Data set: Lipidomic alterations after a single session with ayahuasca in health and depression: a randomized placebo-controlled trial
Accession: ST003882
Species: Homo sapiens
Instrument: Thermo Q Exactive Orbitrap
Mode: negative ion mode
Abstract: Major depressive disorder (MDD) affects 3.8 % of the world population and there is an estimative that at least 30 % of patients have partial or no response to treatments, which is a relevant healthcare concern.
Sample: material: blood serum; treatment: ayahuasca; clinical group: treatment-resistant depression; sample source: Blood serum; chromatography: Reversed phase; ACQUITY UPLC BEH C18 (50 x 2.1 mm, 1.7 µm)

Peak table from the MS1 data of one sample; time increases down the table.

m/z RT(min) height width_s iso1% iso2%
492.990 1.92 4.3e5 5 - -
410.987 1.92 3.9e5 5 - -
821.003 1.92 3.7e5 4 - -
664.922 1.92 3.7e5 5 - -
768.961 1.92 3.6e5 4 - -
364.979 1.92 3.5e5 5 - -
282.976 1.92 3.1e5 5 - -
446.982 1.92 2.8e5 4 - -
413.003 1.92 2.8e5 4 - -
129.976 1.92 2.8e5 6 - -
287.045 1.92 2.6e5 5 - -
495.006 1.92 2.4e5 4 - -
331.140 1.92 2.2e5 6 - -
746.925 1.92 2.0e5 4 - -
467.287 1.92 1.9e5 5 - -
217.108 1.92 1.9e5 6 - -
375.203 1.92 1.8e5 7 - -
171.028 1.92 1.8e5 3 - -
639.434 1.92 1.6e5 4 - -
361.188 1.92 1.6e5 4 - -
273.135 1.92 1.6e5 7 - -
317.160 1.92 1.5e5 7 - -
371.170 1.92 1.5e5 4 - -
419.228 1.92 1.4e5 7 - -
257.139 1.92 1.4e5 7 - -
433.208 1.92 1.2e5 6 - -
131.061 1.92 9.4e4 16 - -
282.948 1.93 5.6e5 7 - -
582.973 1.93 4.2e5 7 - -
255.961 1.93 3.6e5 7 - -
194.940 1.93 2.7e5 12 - -
241.108 1.93 2.5e5 6 - -
199.046 1.93 2.3e5 4 - -
522.897 1.93 1.9e5 6 - -
314.982 1.93 1.9e5 9 - -
155.033 1.93 1.4e5 7 - -
327.000 1.93 1.4e5 7 - -
300.009 1.93 1.3e5 9 - -
257.103 1.93 1.2e5 7 - -
415.197 1.93 1.0e5 7 - -
478.934 1.94 4.1e5 10 - -
582.919 1.94 3.8e5 8 - -
560.937 1.94 2.1e5 6 - -
256.958 1.94 2.0e5 11 - -
197.079 1.94 1.4e5 7 - -
401.218 1.94 1.3e5 7 - -
117.056 1.94 1.1e5 4 - -
200.945 1.95 5.1e5 10 - -
240.945 1.95 1.4e5 9 - -
178.963 1.95 1.3e5 21 - -
141.053 1.97 5.5e5 6 - -
945.227 1.97 1.4e5 3 - -
496.890 1.98 2.0e5 13 - -
556.857 1.98 1.5e5 11 - -
445.332 1.98 1.1e5 8 - -
241.145 1.98 9.2e4 28 - -
148.970 1.99 2.8e5 206 - -
197.963 1.99 2.2e5 7 - -
231.175 1.99 1.9e5 7 - -
144.028 1.99 1.8e5 13 - -
230.028 1.99 1.6e5 7 - -
396.876 2.00 1.4e5 19 - -
474.908 2.00 1.0e5 5 - -
415.887 2.00 9.8e4 15 - -
271.228 2.00 9.4e4 16 - -
140.913 2.02 1.2e5 15 - -
239.202 2.02 1.1e5 6 - -
146.961 2.02 1.0e5 4 - -
227.129 2.02 9.1e4 122 - -
121.944 2.03 3.7e5 83 - -
474.854 2.04 2.0e5 65 - -
247.170 2.05 3.3e5 5 - -
187.098 2.05 1.5e5 29 - -
332.884 2.05 1.3e5 72 - -
140.974 2.09 1.5e5 8 - -
359.220 2.11 4.6e5 6 23 -
373.205 2.11 3.0e5 5 18 -
146.972 2.11 1.1e5 13 - -
534.821 2.19 9.6e4 19 - -
356.281 2.20 1.9e5 5 - -
248.080 2.20 1.3e5 14 - -
227.213 2.20 9.0e4 4 - -
274.972 2.21 3.5e5 86 - -
316.925 2.21 1.3e5 70 - -
323.190 2.23 4.1e5 5 16 -
330.956 2.24 1.2e5 73 - -
409.236 2.25 2.5e5 7 31 -
320.997 2.27 2.9e5 8 - -
403.000 2.27 1.2e5 8 - -
430.861 2.27 1.1e5 8 - -
423.221 2.27 9.9e4 5 - -
330.902 2.29 2.4e5 7 - -
142.975 2.29 1.9e5 7 - -
162.940 2.29 1.4e5 7 - -
141.063 2.29 1.4e5 9 - -
408.880 2.29 1.3e5 7 - -
270.935 2.30 2.1e5 7 - -
352.938 2.30 1.2e5 9 - -
238.994 2.31 2.1e5 8 - -
412.905 2.31 2.1e5 9 - -
589.339 2.32 1.0e5 7 - -
234.976 2.34 1.2e5 78 - -
174.962 2.35 1.9e5 67 - -
146.961 2.36 9.4e4 10 - -
433.955 2.37 1.2e5 40 - -
140.973 2.40 1.5e5 31 - -
333.228 2.42 1.0e5 6 - -
349.205 2.50 5.7e5 7 19 -
125.043 2.50 9.8e4 69 - -
452.873 2.53 9.6e4 51 - -
156.952 2.53 9.1e4 76 - -
157.006 2.55 1.3e5 90 - -
146.973 2.56 9.5e4 3 - -
254.907 2.57 1.1e5 72 - -
817.580 2.58 2.5e5 49 - -
537.347 2.58 1.6e5 8 - -
813.558 2.58 1.1e5 8 - -
519.280 2.58 9.2e4 16 - -
141.012 2.59 2.9e5 24 - -
246.994 2.59 9.5e4 118 - -
291.197 2.62 9.4e4 5 - -
375.894 2.63 1.7e5 81 - -
494.828 2.64 1.0e5 48 - -
434.861 2.66 4.5e5 78 - -
279.918 2.66 2.9e5 4 - -
146.961 2.67 1.1e5 22 - -
436.859 2.67 9.5e4 46 - -
294.888 2.68 2.7e5 67 - -
125.900 2.68 9.3e4 16 - -
392.906 2.69 3.7e5 139 - -
385.236 2.71 4.4e5 6 31 -
399.221 2.71 2.4e5 6 23 -
129.019 2.71 1.2e5 14 - -
146.972 2.71 1.0e5 13 - -
279.918 2.72 4.6e5 3 - -
141.061 2.72 1.4e5 41 - -
512.839 2.72 1.2e5 61 - -
572.806 2.74 1.4e5 49 41 -
304.964 2.74 1.2e5 53 - -
293.891 2.75 3.4e5 161 - -
314.873 2.75 9.8e4 43 - -
431.301 2.78 2.0e5 7 - -
376.891 2.79 1.2e5 44 - -
141.012 2.80 2.6e5 18 - -
448.846 2.86 1.1e5 37 - -
435.861 2.88 1.2e5 78 - -
173.046 2.94 9.1e4 64 - -
292.946 2.95 5.7e5 148 - -
234.922 2.96 5.5e5 148 - -
337.205 2.96 1.0e5 5 - -
300.912 2.96 8.9e4 29 - -
312.899 2.98 2.8e5 76 - -
140.973 2.99 1.4e5 19 - -
293.946 2.99 1.2e5 10 - -
323.220 2.99 1.0e5 7 - -
654.808 2.99 9.1e4 50 - -
299.150 2.99 8.9e4 19 - -
417.268 3.00 3.4e5 7 30 -
447.261 3.00 2.4e5 6 28 -
337.192 3.00 2.3e5 7 - -
430.836 3.00 2.1e5 59 - -
377.210 3.00 1.7e5 7 - -
453.198 3.01 5.0e5 7 23 -
443.239 3.01 4.8e5 7 38 -
347.221 3.01 1.8e5 7 - -
508.813 3.01 1.4e5 49 - -
559.473 3.01 1.4e5 4 - -
188.035 3.01 1.3e5 87 - -
525.242 3.01 1.2e5 6 - -
347.878 3.01 1.2e5 51 - -
339.189 3.01 1.0e5 7 - -
235.921 3.01 9.3e4 23 - -
311.902 3.03 4.0e5 153 - -
685.527 3.03 2.9e5 7 64 -
519.224 3.03 1.8e5 7 - -
364.211 3.03 1.5e5 7 - -
581.455 3.03 1.2e5 4 40 -
543.284 3.03 9.1e4 50 - -
524.278 3.04 5.3e5 7 35 -
372.865 3.04 1.6e5 56 - -
352.949 3.04 1.4e5 65 - -
390.295 3.04 1.0e5 20 - -
452.294 3.04 9.0e4 19 - -
295.920 3.05 2.3e5 91 - -
371.868 3.05 2.2e5 65 - -
444.864 3.05 9.4e4 66 - -
187.134 3.05 9.2e4 81 - -
267.233 3.05 9.0e4 12 - -
141.011 3.06 2.8e5 19 - -
241.181 3.06 1.0e5 12 - -
348.276 3.11 1.5e5 27 - -
125.900 3.11 1.2e5 9 - -
315.927 3.13 3.9e5 175 - -
141.012 3.13 2.6e5 41 - -
141.012 3.13 2.4e5 18 - -
146.972 3.14 1.2e5 58 - -
364.162 3.14 1.1e5 5 - -
289.909 3.16 1.5e5 133 - -
178.095 3.19 9.3e4 55 - -
314.981 3.20 2.0e5 57 - -
1029.613 3.20 1.7e5 5 43 -
510.918 3.24 9.5e4 12 - -
125.043 3.24 9.5e4 12 - -
500.278 3.25 5.2e5 7 29 -
390.914 3.25 2.5e5 40 - -
538.999 3.26 2.3e5 23 - -
125.900 3.27 1.1e5 4 - -
614.984 3.29 1.6e5 33 - -
216.989 3.30 1.7e5 15 - -
472.917 3.30 1.0e5 36 - -
216.994 3.31 4.0e5 39 - -
194.956 3.31 2.5e5 29 - -
203.991 3.31 1.9e5 46 - -
428.915 3.31 1.5e5 19 - -
364.928 3.31 1.1e5 67 - -
194.928 3.31 1.1e5 34 - -
217.017 3.32 1.9e5 29 - -
424.856 3.32 1.2e5 32 - -
216.986 3.32 1.0e5 13 - -
218.999 3.34 5.0e5 38 - -
442.980 3.34 1.4e5 24 - -
468.837 3.34 9.4e4 45 - -
125.900 3.34 9.1e4 7 - -
141.062 3.35 1.3e5 17 - -
155.108 3.35 1.0e5 37 - -
274.962 3.35 9.7e4 28 - -
255.949 3.36 4.1e5 21 - -
174.992 3.36 2.8e5 40 - -
476.985 3.36 2.8e5 18 - -
517.004 3.36 2.7e5 15 - -
217.087 3.36 1.9e5 9 - -
412.895 3.36 1.9e5 35 - -
402.000 3.36 9.0e4 14 - -
406.936 3.36 8.9e4 15 - -
284.991 3.37 4.6e5 32 - -
318.995 3.37 3.0e5 20 - -
365.032 3.37 2.4e5 23 - -
330.893 3.37 2.4e5 45 - -
222.977 3.37 1.7e5 16 - -
385.971 3.37 1.6e5 71 - -
501.027 3.37 1.4e5 6 - -
157.036 3.37 1.3e5 18 - -
290.906 3.37 1.1e5 73 - -
392.893 3.37 1.1e5 26 - -
523.021 3.37 9.8e4 16 - -
163.040 3.37 9.2e4 92 - -
184.010 3.37 8.9e4 12 - -
256.946 3.38 4.4e5 24 - -
343.037 3.38 4.2e5 11 37 -
379.004 3.38 3.9e5 13 - -
269.013 3.38 2.0e5 18 - -
176.981 3.38 1.8e5 20 - -
216.920 3.38 1.8e5 18 - -
140.973 3.38 1.1e5 10 - -
300.010 3.40 5.0e5 59 - -
279.918 3.40 3.2e5 3 - -
344.999 3.40 2.6e5 15 - -
378.985 3.40 1.7e5 22 - -
457.999 3.40 1.4e5 18 - -
203.983 3.40 1.3e5 31 - -
211.931 3.40 1.1e5 21 - -
217.014 3.41 5.5e5 55 - -
441.018 3.41 4.7e5 16 22 -
314.916 3.41 2.9e5 23 - -
336.952 3.41 2.0e5 25 34 -
224.993 3.41 1.7e5 30 - -
396.983 3.41 1.5e5 21 - -
159.015 3.41 1.1e5 18 - -
237.992 3.42 5.6e5 22 14 -
394.981 3.42 3.5e5 15 - -
330.947 3.42 1.8e5 38 - -
380.005 3.42 1.6e5 9 - -
345.035 3.42 1.2e5 12 - -
568.948 3.42 1.1e5 24 - -
219.999 3.42 9.9e4 43 - -
216.917 3.43 2.0e5 21 - -
393.904 3.43 2.0e5 113 - -
336.894 3.43 1.9e5 21 - -
216.989 3.43 1.9e5 32 - -
408.870 3.43 1.6e5 35 - -
189.007 3.43 1.6e5 21 - -
188.011 3.43 1.4e5 26 - -
427.002 3.43 1.0e5 20 - -
279.918 3.44 4.3e5 3 - -
217.012 3.44 3.9e5 27 - -
476.278 3.44 3.8e5 7 - -
201.016 3.44 1.5e5 16 - -
141.092 3.44 9.8e4 46 - -
186.114 3.44 9.2e4 24 - -
204.026 3.46 2.2e5 25 - -
532.982 3.46 2.1e5 31 - -
301.011 3.46 1.1e5 32 - -
315.915 3.46 1.1e5 15 - -
293.946 3.46 1.1e5 39 - -
360.977 3.47 2.9e5 32 - -
400.998 3.47 2.2e5 34 - -
264.946 3.47 1.9e5 47 - -
276.931 3.47 1.3e5 57 - -
395.983 3.47 9.4e4 17 - -
599.007 3.47 9.0e4 18 - -
178.978 3.48 9.4e4 28 - -
412.950 3.49 1.2e5 49 - -
131.071 3.49 1.1e5 41 - -
478.984 3.49 9.7e4 20 - -
206.981 3.49 8.9e4 24 - -
217.090 3.51 1.9e5 20 - -
469.886 3.52 2.4e5 102 - -
550.840 3.53 8.9e4 64 - -
188.898 3.54 2.0e5 119 - -
361.259 3.54 1.6e5 5 - -
334.897 3.55 3.2e5 116 - -
125.900 3.57 1.5e5 16 - -
141.063 3.57 9.4e4 8 - -
373.898 3.58 2.7e5 94 - -
173.104 3.58 2.0e5 45 - -
154.062 3.59 1.2e5 76 - -
217.020 3.59 9.9e4 26 - -
442.867 3.60 1.9e5 42 - -
593.478 3.63 1.1e5 7 - -
348.876 3.65 2.2e5 107 - -
363.203 3.65 9.5e4 6 - -
279.918 3.66 3.9e5 4 - -
190.895 3.66 1.7e5 87 - -
356.977 3.66 1.1e5 34 - -
490.874 3.68 1.2e5 10 - -
303.182 3.68 1.2e5 7 - -
209.934 3.69 2.4e5 141 - -
412.874 3.71 1.2e5 34 - -
146.972 3.73 1.1e5 8 - -
217.086 3.74 1.2e5 7 - -
547.863 3.74 9.5e4 53 - -
271.228 3.74 9.2e4 15 - -
346.879 3.75 4.3e5 162 - -
365.889 3.75 1.9e5 86 - -
467.312 3.75 1.8e5 7 - -
451.875 3.76 1.3e5 57 - -
125.900 3.77 1.1e5 15 - -
279.918 3.79 4.7e5 3 - -
543.298 3.79 1.7e5 6 - -
186.114 3.80 1.2e5 13 - -
337.215 3.80 1.0e5 6 - -
256.919 3.81 1.9e5 100 - -
376.891 3.81 1.0e5 20 - -
116.072 3.81 9.1e4 12 - -
113.061 3.84 8.9e4 8 - -
248.080 3.86 1.0e5 33 - -
352.949 3.87 1.0e5 51 - -
141.063 3.87 9.6e4 4 - -
406.936 3.87 9.5e4 56 - -
317.161 3.88 9.2e4 30 - -
209.969 3.91 4.8e5 141 - -
141.011 3.91 2.4e5 33 - -
140.972 3.91 1.2e5 22 - -
414.873 3.91 9.8e4 29 - -
125.900 3.93 1.4e5 7 - -
146.972 3.93 1.1e5 31 - -
141.061 3.96 1.2e5 17 - -
355.978 3.97 4.7e5 189 - -
255.340 3.97 1.9e5 10 - -
353.209 3.98 1.6e5 7 - -
358.951 3.98 8.9e4 18 - -
429.198 3.99 4.1e5 7 - -
287.912 3.99 3.6e5 149 - -
397.245 3.99 3.3e5 7 - -
423.261 3.99 2.4e5 7 - -
313.192 3.99 1.3e5 8 - -
555.234 3.99 1.1e5 5 - -
511.473 3.99 9.2e4 4 - -
141.012 4.01 2.7e5 18 - -
141.012 4.01 2.0e5 5 - -
571.211 4.01 1.8e5 5 - -
661.527 4.01 1.8e5 10 62 -
315.254 4.01 1.7e5 10 - -
494.828 4.01 1.1e5 18 - -
479.248 4.01 1.1e5 9 - -
237.951 4.01 1.1e5 21 - -
317.161 4.01 1.1e5 22 - -
399.206 4.01 8.9e4 9 - -
419.240 4.02 3.9e5 7 22 -
366.886 4.02 3.6e5 121 - -
495.225 4.02 3.3e5 9 29 -
393.268 4.02 2.8e5 7 - -
216.917 4.02 1.3e5 17 - -
125.900 4.03 1.7e5 12 - -
299.150 4.03 9.2e4 34 - -
305.249 4.04 2.4e5 10 - -
323.221 4.04 1.4e5 9 - -
265.148 4.04 1.2e5 46 - -
572.805 4.09 1.1e5 45 - -
217.090 4.10 9.8e4 9 - -
216.920 4.12 1.2e5 9 - -
818.583 4.12 9.6e4 11 - -
467.312 4.13 2.4e5 8 - -
600.331 4.13 9.1e4 5 - -
279.918 4.14 3.7e5 3 - -
176.981 4.14 9.9e4 6 - -
145.098 4.15 2.5e5 46 - -
217.087 4.17 1.2e5 20 - -
141.062 4.17 1.2e5 17 - -
418.913 4.20 9.6e4 17 - -
